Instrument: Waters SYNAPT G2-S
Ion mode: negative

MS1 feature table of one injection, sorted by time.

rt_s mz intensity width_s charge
355 320.149 4.4e3 3 -
355 445.207 2.4e3 7 -
355 373.186 2.1e3 5 1
355 387.165 1.8e3 4 1
355 529.065 1.6e3 16 -
355 281.101 1.1e3 4 -
355 362.163 9.2e2 15 -
355 287.106 9.0e2 9 -
355 425.184 7.4e2 10 -
355 225.112 6.4e2 7 -
355 359.020 4.9e2 12 -
355 442.180 4.7e2 10 -
355 301.144 4.6e2 4 -
355 339.042 4.3e2 7 -
355 397.059 3.8e2 14 -
355 469.178 3.6e2 12 -
355 163.039 2.9e2 7 -
355 287.185 2.9e2 10 -
356 211.043 4.3e3 10 1
356 303.217 2.8e3 5 -
356 383.043 2.4e3 8 1
356 239.069 1.6e3 4 -
356 269.044 1.2e3 16 -
356 288.126 1.1e3 8 -
356 345.154 9.7e2 14 -
356 453.176 9.1e2 3 -
356 486.177 7.4e2 10 -
356 397.146 6.0e2 9 -
356 301.037 4.2e2 10 -
356 164.071 3.6e2 7 -
356 556.121 3.4e2 10 -
358 113.024 3.9e3 4 -
358 291.144 2.8e3 4 -
358 299.056 1.6e3 6 -
358 471.069 1.4e3 4 -
358 497.075 1.2e3 11 1
358 489.093 1.1e3 3 -
358 240.123 9.3e2 4 -
358 183.102 9.1e2 12 -
358 359.134 8.9e2 7 -
358 359.170 8.0e2 7 -
358 797.140 7.7e2 6 -
358 218.978 5.8e2 8 -
358 344.154 5.2e2 12 -
358 486.183 4.9e2 13 -
358 395.170 4.3e2 8 -
358 285.039 4.2e2 8 -
358 413.054 3.9e2 5 -
358 325.092 3.7e2 15 -
358 409.148 3.2e2 18 -
358 316.120 2.6e2 10 -
359 481.161 3.7e3 4 -
359 267.122 2.3e3 6 -
359 525.034 2.2e3 17 1
359 155.107 2.0e3 4 -
359 416.191 1.5e3 5 -
359 401.180 1.0e3 6 -
359 508.220 8.9e2 5 -
359 403.161 7.8e2 6 -
359 477.140 7.8e2 4 -
359 137.096 7.5e2 4 -
359 555.117 5.7e2 8 -
359 589.115 5.5e2 5 -
359 363.178 5.4e2 8 -
359 332.153 4.6e2 7 -
359 330.136 3.7e2 6 -
359 391.150 3.5e2 5 -
359 401.216 3.2e2 11 -
359 321.043 3.1e2 23 -
359 797.160 2.9e2 11 -
359 519.058 2.5e2 11 -
360 197.154 1.7e3 5 -
360 292.154 1.0e3 7 -
360 409.186 9.9e2 4 -
360 503.082 8.6e2 4 -
360 461.107 8.4e2 4 -
360 267.160 7.5e2 7 -
360 378.160 7.4e2 13 -
360 119.050 5.3e2 8 -
360 559.111 4.6e2 18 -
360 292.121 4.4e2 11 -
360 232.975 3.4e2 15 -
360 384.149 2.7e2 7 -
361 198.113 3.5e3 7 -
361 199.006 2.6e3 10 -
361 200.128 1.9e3 4 -
361 404.173 1.9e3 8 1
361 230.139 1.6e3 4 -
361 217.017 1.6e3 10 -
361 268.155 1.6e3 5 -
361 284.150 1.5e3 4 -
361 413.180 1.5e3 6 1
361 269.138 1.4e3 6 -
361 343.176 1.3e3 6 -
361 407.170 1.2e3 4 -
361 415.194 1.1e3 6 -
361 285.170 1.0e3 4 -
361 245.139 1.0e3 6 -
361 495.224 8.3e2 9 -
361 313.164 7.9e2 8 -
361 232.994 7.7e2 9 -
361 427.197 7.5e2 12 -
361 364.996 7.0e2 9 -
361 425.180 6.7e2 16 -
361 350.005 5.3e2 4 -
361 379.173 5.2e2 6 -
361 297.135 5.1e2 8 -
361 339.032 5.0e2 6 -
361 515.069 4.4e2 7 -
361 411.164 4.1e2 9 -
361 257.138 4.1e2 5 -
361 315.180 3.6e2 8 -
362 513.070 3.8e3 11 -
362 281.139 3.3e3 7 -
362 432.224 2.5e3 5 -
362 411.202 1.9e3 5 -
362 273.170 1.8e3 5 -
362 445.244 1.7e3 6 -
362 255.160 1.1e3 5 -
362 371.133 1.1e3 5 -
362 347.170 8.8e2 4 -
362 270.171 8.8e2 6 -
362 367.176 7.4e2 6 -
362 371.169 7.2e2 3 -
362 283.155 6.9e2 5 -
362 363.181 6.6e2 3 -
362 261.006 6.4e2 5 -
362 509.039 6.2e2 6 -
362 535.053 6.1e2 13 -
362 332.116 5.8e2 7 -
362 306.995 4.3e2 12 -
362 342.113 2.7e2 5 -
363 431.227 3.7e3 4 -
363 457.204 2.1e3 5 -
363 385.186 1.6e3 4 -
363 116.035 1.5e3 4 -
363 375.201 1.2e3 5 -
363 364.179 3.9e2 6 -
364 387.165 3.7e3 5 -
364 475.087 2.0e3 11 -
364 388.174 1.1e3 6 -
364 317.196 8.8e2 4 -
364 459.218 6.3e2 9 -
364 179.057 4.4e2 8 -
365 475.124 3.4e3 3 -
365 507.150 1.5e3 4 -
365 435.222 8.2e2 11 -
365 435.073 7.8e2 6 -
365 434.973 7.6e2 5 -
365 435.160 6.6e2 5 -
365 435.123 6.5e2 8 -
366 213.112 3.7e3 6 -
366 438.786 1.9e3 5 -
366 438.976 1.4e3 6 3
366 438.610 1.1e3 5 -
366 438.849 1.1e3 7 3
366 439.110 1.0e3 7 -
366 439.257 7.4e2 8 -
366 689.927 7.2e2 4 -
366 437.786 6.8e2 9 -
366 690.394 6.2e2 6 -
366 437.754 6.2e2 7 3
366 438.911 6.2e2 8 -
366 909.064 5.7e2 8 2
366 688.738 5.1e2 6 -
366 908.939 3.9e2 5 2
366 435.252 3.7e2 15 -
367 438.813 1.1e3 6 2
367 438.035 9.1e2 5 -
367 437.809 8.5e2 7 2
367 439.161 8.2e2 7 -
367 909.293 7.8e2 7 -
367 909.152 7.8e2 5 3
367 909.097 7.5e2 6 -
367 909.707 7.0e2 5 -
367 438.674 6.9e2 6 -
367 909.962 6.2e2 4 -
367 690.183 6.1e2 6 -
367 689.903 6.0e2 4 -
367 909.230 5.8e2 5 3
367 196.097 5.7e2 10 -
367 438.008 5.6e2 7 -
367 688.809 5.2e2 5 2
367 689.868 5.0e2 5 3
367 689.440 4.5e2 4 -
367 329.122 3.1e2 9 -
368 439.092 1.4e3 6 -
368 439.064 1.4e3 4 -
368 437.998 1.3e3 3 -
368 438.878 1.0e3 5 -
368 439.024 9.1e2 7 -
368 688.600 8.9e2 3 -
368 438.060 8.8e2 7 -
368 689.006 8.1e2 5 -
368 909.329 7.9e2 5 -
368 239.091 7.5e2 7 -
368 437.966 7.5e2 8 -
368 909.908 7.3e2 5 -
368 438.729 6.9e2 6 -
368 690.527 6.3e2 8 -
368 688.764 6.2e2 8 -
368 690.161 6.2e2 6 -
368 908.686 5.7e2 5 2
368 909.672 5.6e2 7 2
368 909.807 5.6e2 8 -
368 690.303 5.4e2 7 -
368 115.039 5.2e2 7 -
368 439.279 5.2e2 4 -
368 689.118 5.0e2 6 -
368 690.034 4.9e2 6 -
368 439.238 4.5e2 6 -
368 910.071 4.4e2 5 -
368 908.982 4.3e2 4 2
368 910.039 4.0e2 7 -
368 437.712 4.0e2 8 -
370 402.170 2.5e3 4 -
370 438.768 1.3e3 6 -
370 438.957 1.2e3 7 -
370 439.129 9.1e2 5 -
370 437.847 8.4e2 7 -
370 439.224 8.2e2 5 -
370 437.903 7.9e2 6 -
370 438.858 7.5e2 6 3
370 690.275 7.0e2 6 -
370 690.143 6.1e2 6 3
370 437.943 6.1e2 5 -
370 689.047 5.1e2 5 -
370 690.739 5.1e2 5 -
371 437.853 7.6e2 9 -
371 909.261 7.0e2 6 2
371 909.616 6.6e2 7 -
371 690.080 5.7e2 5 3
371 437.986 5.4e2 7 -
371 438.022 4.9e2 6 -
372 431.228 3.2e3 5 -
372 253.050 2.1e3 11 -
372 273.170 1.3e3 8 -
372 489.104 9.6e2 9 -
372 359.170 9.0e2 5 -
372 461.237 4.8e2 9 -
373 201.113 4.1e3 4 -
373 381.157 3.1e3 5 -
373 456.169 1.7e3 5 -
374 387.165 3.7e3 5 -
374 495.223 1.0e3 7 1
374 266.139 6.0e2 10 -
374 573.126 4.0e2 7 -
374 473.145 3.1e2 12 -
375 210.112 4.6e3 4 -
375 401.180 3.2e3 7 1
375 553.101 2.4e3 9 1
375 419.227 2.1e3 6 -
375 411.201 1.6e3 12 -
375 378.156 9.0e2 6 -
375 269.175 5.5e2 9 -
375 285.169 3.9e2 9 -
376 489.066 3.3e3 5 -
376 255.159 2.1e3 6 -
376 475.124 2.0e3 3 -
376 348.148 1.5e3 7 -
376 425.181 1.1e3 11 -
376 445.242 7.6e2 12 -
376 269.139 6.5e2 16 -
376 284.149 6.3e2 8 -
376 423.164 3.5e2 7 -
376 383.206 2.9e2 16 -
377 330.054 3.6e3 3 -
377 371.131 3.0e3 4 -
377 513.069 2.4e3 12 1
377 399.164 2.0e3 4 -
377 367.048 1.1e3 10 -
377 557.132 1.0e3 16 -
377 413.180 9.9e2 11 1
377 405.073 5.4e2 9 -
377 392.155 5.3e2 4 -
377 407.007 5.1e2 10 -
377 304.124 5.0e2 6 -
377 185.117 3.6e2 9 -
378 337.131 4.2e3 3 -
378 429.175 1.9e3 3 -
378 411.164 1.9e3 4 -
378 385.185 1.6e3 6 -
378 429.211 1.0e3 10 -
378 417.211 9.2e2 7 -
378 179.107 7.3e2 4 -
378 407.132 6.1e2 7 -
378 554.101 5.5e2 4 1
378 344.149 5.1e2 10 -
378 397.186 3.7e2 8 -
378 179.055 2.8e2 11 -
378 453.176 2.6e2 9 -
379 375.202 3.2e3 4 -
379 271.154 2.5e3 9 -
379 456.115 2.0e3 5 -
379 196.097 1.5e3 5 -
379 563.267 9.5e2 4 -
379 256.154 7.3e2 8 -
379 214.144 6.1e2 10 -
379 353.031 4.2e2 13 -
379 351.180 3.8e2 12 -
379 377.216 3.7e2 10 -
379 293.139 3.2e2 10 -
379 426.161 3.0e2 9 -
379 197.117 3.0e2 6 -
379 315.180 2.8e2 30 -
380 200.128 3.9e3 4 -
380 282.133 3.4e3 3 -
380 461.108 3.2e3 4 -
380 351.016 3.0e3 8 1
380 329.159 2.7e3 6 -
380 297.169 2.1e3 4 -
380 285.077 1.5e3 10 -
380 258.170 9.0e2 6 -
380 433.205 7.0e2 11 -
380 403.195 5.4e2 4 -
380 443.227 4.0e2 15 -
380 311.148 3.0e2 9 -
380 204.980 2.9e2 10 -
380 485.238 2.8e2 5 -
382 113.023 4.0e3 8 -
382 175.024 3.9e3 8 -
382 375.156 2.5e3 4 -
382 215.128 2.2e3 5 -
382 210.113 2.0e3 4 -
382 155.107 1.7e3 3 -
382 193.034 1.4e3 4 -
382 489.102 1.3e3 3 -
382 455.191 9.8e2 7 -
382 399.201 9.0e2 8 -
382 329.163 7.6e2 12 -
382 222.112 7.6e2 9 -
382 392.990 7.1e2 7 -
382 352.121 6.6e2 4 -
382 296.185 6.0e2 6 -
382 357.154 4.3e2 13 -
382 273.042 3.9e2 7 -
382 367.211 3.3e2 15 -
382 445.076 2.8e2 11 -
383 525.232 4.8e3 5 1
383 304.121 2.8e3 6 1
383 457.208 2.2e3 8 -
383 267.122 1.2e3 4 -
383 349.132 1.1e3 6 -
383 341.122 7.6e2 13 -
383 421.161 7.4e2 5 -
383 377.127 7.3e2 6 -
383 526.038 3.7e2 22 -
383 281.173 3.6e2 6 -
383 421.186 3.4e2 6 -
383 258.991 2.9e2 19 -
384 737.246 4.5e3 4 -
384 393.063 3.0e3 8 1
384 483.184 2.9e3 6 -
384 249.115 2.2e3 6 -
384 292.121 1.6e3 5 -
384 349.165 1.6e3 10 1
384 163.039 1.3e3 5 -
384 389.179 9.6e2 11 -
384 263.128 9.5e2 7 -
384 411.164 8.1e2 6 -
384 229.144 5.8e2 20 -
384 181.053 5.0e2 9 -
384 317.141 4.3e2 6 -
384 395.172 3.0e2 11 -
385 270.170 1.9e3 8 -
385 367.012 9.5e2 7 -
385 199.996 8.3e2 8 -
385 367.175 7.7e2 16 -
385 381.189 6.8e2 7 -
385 321.017 5.6e2 11 -
385 325.128 5.1e2 8 -
385 389.216 4.7e2 19 -
385 264.127 3.8e2 14 -
385 509.039 3.2e2 14 -
386 161.099 3.5e3 4 -
386 329.159 3.4e3 4 -
386 356.152 1.9e3 7 -
386 135.044 1.3e3 16 -
386 681.072 1.2e3 7 -
386 659.088 5.3e2 6 -
386 321.723 4.8e2 7 -
386 416.993 3.8e2 6 -
386 359.020 3.7e2 8 -
386 321.547 3.5e2 10 -
386 147.044 3.3e2 16 -
387 781.141 3.8e3 3 -
387 212.128 3.8e3 5 -
387 283.060 3.6e3 3 -
387 364.179 1.9e3 8 -
387 121.029 1.6e3 13 -
387 515.154 1.3e3 6 -
387 645.086 7.5e2 10 1
387 321.615 6.7e2 12 -
387 340.037 6.3e2 9 -
387 321.635 4.7e2 7 -
387 321.753 4.7e2 11 -
387 299.185 4.4e2 22 -
387 321.312 3.9e2 11 -
387 291.089 3.4e2 15 -
387 321.460 3.4e2 8 -
